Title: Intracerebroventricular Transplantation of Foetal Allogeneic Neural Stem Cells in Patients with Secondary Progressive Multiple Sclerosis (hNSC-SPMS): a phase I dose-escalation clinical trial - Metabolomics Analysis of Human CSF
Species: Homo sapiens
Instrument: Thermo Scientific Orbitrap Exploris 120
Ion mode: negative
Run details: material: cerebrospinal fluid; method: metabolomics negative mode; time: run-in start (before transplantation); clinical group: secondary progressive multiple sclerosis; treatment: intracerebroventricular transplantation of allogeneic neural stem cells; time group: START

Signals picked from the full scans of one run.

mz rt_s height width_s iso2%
631.2465 225 7.8e4 2 -
257.8463 225 7.2e4 2 -
473.3851 225 5.3e5 3 -
701.5941 225 4.8e5 7 -
101.0244 225 4.5e5 4 -
647.1274 225 3.8e5 5 -
425.1854 225 3.5e5 4 -
253.2173 225 3.0e5 3 -
329.2883 225 2.5e5 2 -
121.0296 225 2.2e5 2 -
241.0745 225 1.7e5 3 -
607.2024 225 1.5e5 2 -
102.0197 225 1.5e5 2 -
269.2487 225 1.2e5 2 -
683.1726 225 1.1e5 4 -
743.1939 225 1.1e5 2 -
579.3574 225 8.8e4 3 -
653.4595 225 7.9e4 2 -
176.8842 225 7.7e4 2 -
112.0153 225 7.7e4 3 -
822.5788 225 7.3e4 2 -
130.9312 225 7.3e4 1 -
187.0724 225 7.2e4 1 -
128.0353 226 1.2e6 1 -
103.0037 226 4.5e5 2 -
685.1154 226 3.9e5 2 34
147.9465 226 2.9e5 9 -
216.0626 226 2.8e5 1 -
129.0557 226 2.7e5 5 -
94.9806 226 2.6e5 2 -
92.9280 226 2.5e5 4 -
174.8871 226 2.2e5 4 -
371.0659 226 2.1e5 7 -
285.0832 226 2.0e5 7 -
170.0071 226 1.9e5 2 -
94.9251 226 1.9e5 2 -
343.1710 226 1.9e5 3 -
721.0928 226 1.8e5 2 -
368.2653 226 1.6e5 4 -
185.0431 226 1.4e5 2 -
140.9861 226 1.3e5 2 -
202.0469 226 1.2e5 1 -
609.2000 226 1.1e5 2 -
306.1966 226 1.1e5 4 -
403.2887 226 1.1e5 2 -
617.2313 226 1.1e5 1 -
687.5783 226 1.0e5 3 -
201.9575 226 1.0e5 2 -
723.0903 226 9.4e4 1 -
160.0378 226 8.5e4 52 -
805.1586 226 8.1e4 2 -
820.6074 226 7.9e4 3 -
569.3289 226 6.7e4 1 -
132.0303 226 6.6e4 2 -
103.0401 226 1.1e6 1 -
351.2028 226 4.3e5 3 -
232.9247 226 3.2e5 1 -
403.3064 226 2.8e5 5 -
179.0350 226 2.7e5 2 -
871.6910 226 2.0e5 3 -
116.0353 226 1.7e5 2 -
241.2173 226 1.6e5 17 -
75.0088 226 1.6e5 3 -
159.0663 226 1.4e5 4 -
818.5919 226 1.1e5 3 -
351.2209 226 1.1e5 1 -
953.1224 226 9.5e4 4 -
678.5528 226 9.4e4 3 -
163.0615 226 9.0e4 3 -
341.1090 226 8.9e4 1 -
679.5473 226 8.8e4 3 -
156.0013 226 8.7e4 2 -
179.0562 226 8.2e4 2 -
131.0714 226 6.6e4 2 -
832.6075 226 6.5e4 3 -
337.2361 226 6.3e4 1 -
395.2747 226 6.3e4 3 -
136.8917 226 7.9e5 1 -
519.3907 226 6.3e5 3 -
669.1748 226 3.8e5 2 38
221.8005 226 3.7e5 2 -
846.6229 226 3.4e5 2 -
116.9725 226 3.1e5 4 -
136.8632 226 2.2e5 2 -
167.8366 226 2.2e5 1 -
519.1036 226 1.4e5 3 -
149.9447 226 1.3e5 10 -
132.9002 226 1.2e5 2 -
161.9137 226 1.2e5 2 -
869.6752 226 1.1e5 3 -
729.1418 226 9.1e4 1 -
366.2174 226 8.0e4 2 -
371.1203 226 7.3e4 2 -
844.6073 226 6.8e4 2 -
347.1348 226 6.4e4 1 -
445.0847 226 6.2e5 8 -
593.1225 226 5.6e5 10 -
160.9355 226 3.7e5 2 -
223.7983 226 3.6e5 2 -
655.1593 226 3.2e5 3 37
523.1334 226 2.8e5 17 -
212.8347 226 2.5e5 4 -
214.8329 226 2.2e5 2 -
225.7958 226 2.2e5 2 -
93.0207 226 1.9e5 14 -
169.8337 226 1.7e5 1 -
201.9061 226 1.4e5 2 -
137.8918 226 1.1e5 4 -
536.3809 226 9.5e4 3 -
216.8304 226 9.4e4 2 -
653.1436 226 9.3e4 5 -
804.6126 226 6.5e4 2 -
522.1374 227 5.1e5 18 -
173.0819 227 2.2e5 3 -
872.6946 227 1.2e5 2 -
103.9567 227 9.7e4 8 -
100.9336 227 9.3e4 3 -
172.8300 227 9.1e4 2 -
180.9568 227 8.9e4 2 -
403.2702 227 7.3e4 8 -
238.8775 227 6.5e4 6 -
187.0976 227 2.5e5 3 -
170.8332 227 1.9e5 2 -
145.0506 227 1.5e5 3 -
208.9346 227 1.5e5 2 -
168.8363 227 1.1e5 2 -
245.8449 227 1.1e5 2 -
210.9314 227 7.7e4 2 -
136.8633 227 1.9e5 1 -
521.1373 228 1.3e6 22 -
201.0255 228 1.0e6 2 16
234.9758 228 5.9e5 2 42
217.0030 228 5.0e5 2 -
235.9737 228 4.2e5 2 -
146.9660 228 3.6e5 1 -
223.0207 228 2.6e5 2 -
375.2756 228 2.4e5 7 -
115.0401 228 2.1e5 12 -
187.0099 228 1.7e5 1 -
119.9470 228 1.7e5 2 -
174.0020 228 1.6e5 1 -
283.0285 228 1.0e5 1 -
291.0074 228 1.0e5 1 -
202.9874 228 8.5e4 2 -
209.0043 228 6.4e4 1 -
156.9909 228 3.2e5 3 -
157.0871 228 2.6e5 4 -
269.2122 228 2.2e5 5 -
305.0232 228 1.8e5 1 -
143.0714 228 1.6e5 4 -
595.1199 228 1.3e5 7 -
297.2435 228 1.3e5 3 -
202.0263 228 1.2e5 2 -
146.9831 228 6.8e4 1 -
173.1183 228 6.6e4 3 -
142.9752 228 6.4e4 1 -
196.9015 228 7.3e5 1 -
171.1027 228 3.4e5 3 -
149.0608 228 2.3e5 2 -
315.1814 228 7.0e4 2 -
200.8929 228 1.3e6 1 -
277.8744 228 5.7e5 1 12
118.9245 228 5.1e5 1 -
201.8928 228 2.1e5 1 -
185.1183 228 1.4e5 4 -
242.1761 228 1.3e5 1 -
199.1340 228 7.8e4 4 -
265.1480 228 6.5e4 1 -
98.9720 229 1.0e6 2 -
278.8703 229 3.2e5 1 -
180.9406 229 3.2e5 1 -
176.9492 229 2.9e5 2 -
96.9763 229 2.1e5 2 -
122.9695 229 2.0e5 1 -
156.9973 229 1.6e5 2 -
122.0724 229 1.4e5 2 -
213.1496 229 1.4e5 1 -
311.1688 229 1.3e5 2 -
202.9289 229 1.1e5 2 -
436.8205 229 1.0e5 1 -
240.9082 229 8.7e4 2 -
174.9537 229 8.5e4 2 -
318.8848 229 7.7e4 1 -
358.8434 229 6.6e4 1 -
320.8805 229 6.5e4 1 -
96.9601 229 1.2e6 2 -
136.8917 229 1.1e6 4 -
178.9449 229 4.9e5 2 -
135.8948 229 3.8e5 3 -
236.9160 229 3.1e5 2 -
354.8519 229 2.8e5 2 62
132.9002 229 1.7e5 3 -
137.8919 229 1.4e5 3 -
290.9033 229 1.4e5 2 -
158.9931 229 1.3e5 2 -
216.9095 229 9.5e4 1 -
317.9222 229 8.7e4 1 -
258.9178 229 8.6e4 2 -
260.8733 229 8.4e4 2 -
238.8915 229 8.2e4 2 -
361.2595 229 7.6e4 17 -
244.9395 229 7.5e4 2 -
256.9223 229 6.5e4 2 -
179.9445 229 6.5e4 1 -
238.9121 229 2.3e5 2 -
316.8900 229 1.2e5 2 -
325.1843 229 9.9e4 2 -
143.1077 229 8.9e4 6 -
292.8997 229 7.6e4 2 -
173.0092 229 7.0e4 5 -
237.9159 229 6.4e4 2 -
257.1758 229 5.6e5 1 -
157.1234 229 4.3e5 2 -
352.8561 229 2.5e5 2 -
340.7960 229 9.5e4 5 -
155.0018 230 6.6e5 17 -
88.9880 230 4.5e5 4 -
240.8708 230 2.1e5 10 -
238.8701 230 1.5e5 11 -
237.8712 230 1.5e5 5 -
239.8715 230 8.4e4 8 -
171.1390 230 4.4e5 2 -
242.8727 230 8.8e4 5 -
337.7965 230 6.4e4 2 -
172.9579 230 2.6e5 5 -
234.8721 230 1.4e5 8 -
271.2279 230 1.3e5 3 -
205.8671 230 8.6e4 4 -
203.8689 231 9.0e4 5 -
236.8705 231 7.1e4 12 -
114.9363 231 6.8e5 6 -
130.9312 231 4.1e5 4 -
132.9294 231 1.8e5 7 -
185.1547 231 1.4e5 5 -
94.9806 231 3.2e5 3 -
116.9344 231 2.7e5 9 -
154.9474 232 7.6e4 8 -
199.1704 232 2.2e5 2 -
195.9058 233 6.0e5 15 -
192.9114 233 2.2e5 9 -
273.8831 233 1.1e5 11 -
222.9367 233 6.5e4 12 -
379.2521 233 1.1e5 3 -
176.8953 233 7.9e4 12 -
196.9045 233 6.9e4 6 -
365.2673 233 8.6e4 3 -
88.9880 233 2.6e5 2 -
329.2698 233 1.2e5 3 -
225.1860 233 1.2e5 2 -
213.1860 233 1.2e5 3 -
208.9346 233 9.3e4 8 -
272.8832 234 5.4e5 12 -
383.1895 234 3.8e5 3 -
118.9269 234 1.9e5 9 -
339.0028 234 8.7e4 11 -
65.0145 234 4.4e5 19 -
106.0411 234 1.2e5 2 -
96.9601 235 3.6e5 5 -
227.2017 235 2.5e5 17 -
88.9880 235 2.1e5 7 -
133.0143 236 6.3e4 19 -
314.0825 236 1.0e5 11 -
103.0037 237 2.0e5 10 -
161.1004 237 1.2e5 16 -
166.0405 238 2.5e5 10 -
118.9269 239 1.7e5 11 -
78.9591 240 8.7e4 16 -
96.9697 240 3.5e5 26 -
114.9341 240 3.1e5 6 -
294.8312 240 9.8e4 8 -
216.8538 241 3.0e5 11 -
96.9601 241 3.6e5 5 -
191.0198 241 3.2e5 16 -
149.0096 242 2.2e5 2 -
256.8463 242 1.7e5 12 -
217.8539 242 7.7e4 9 -
196.8949 243 6.3e4 11 -
113.0244 243 7.1e4 39 -
167.0377 245 1.5e5 5 -
149.0096 245 1.9e5 19 -
389.3088 248 1.3e5 3 -
83.0251 250 2.3e5 6 -
286.9737 250 1.3e5 13 -
162.9601 250 8.3e4 10 -
458.9100 250 6.2e4 4 -
270.9424 251 1.2e5 9 -
352.9455 251 9.3e4 10 -
392.9380 251 8.6e4 4 -
368.9767 251 7.2e4 5 -
181.0095 251 2.2e5 8 -
246.9812 251 2.1e5 9 -
310.9350 251 8.9e4 9 -
182.9887 251 6.9e4 9 -
434.9486 251 6.4e4 5 -
204.9706 251 2.7e5 14 -
116.9725 251 2.2e5 8 -
328.9844 251 8.2e4 8 -
176.9837 251 8.8e4 14 -
106.0411 257 1.3e5 14 -
166.0405 258 1.9e5 4 -
93.0207 258 1.2e5 26 -
109.0408 258 1.0e5 11 -
167.0377 259 1.1e5 7 -
98.0248 261 1.4e5 19 -
166.0405 261 1.6e5 33 -
114.9345 261 1.5e5 1 -
314.0824 261 6.9e4 2 -
93.0207 263 1.2e5 5 -
109.0408 264 1.2e5 15 -
116.9725 266 1.4e5 19 -
97.0408 266 1.0e5 14 -
167.0377 267 1.1e5 14 -
121.0295 268 6.6e4 6 -
114.9341 271 1.6e5 4 -
74.0248 271 1.8e5 34 -
98.0248 272 1.8e5 12 -
114.9341 274 1.6e5 3 -
93.0207 277 1.1e5 5 -
68.0142 277 1.7e5 27 -
121.0296 279 6.4e4 18 -
167.0377 280 8.2e4 6 -
86.0248 281 1.1e5 33 -
114.9341 282 1.5e5 4 -
187.0099 282 8.1e4 9 -
114.9341 284 1.3e5 1 -
75.0088 285 1.6e5 24 -
116.9725 285 1.3e5 5 -
114.9341 286 1.4e5 6 -
93.0207 286 1.2e5 6 -
93.0207 288 1.1e5 3 -
167.0377 288 8.3e4 4 -
167.0377 292 7.6e4 11 -
75.0088 293 2.0e5 9 -
114.9341 294 1.5e5 6 -
115.0513 294 1.2e5 42 -
93.0207 294 1.2e5 6 -
121.0295 294 6.3e4 3 -
68.0142 294 1.8e5 15 -
86.0248 295 1.2e5 13 -
116.9725 296 1.4e5 13 -
114.9341 299 1.4e5 4 -
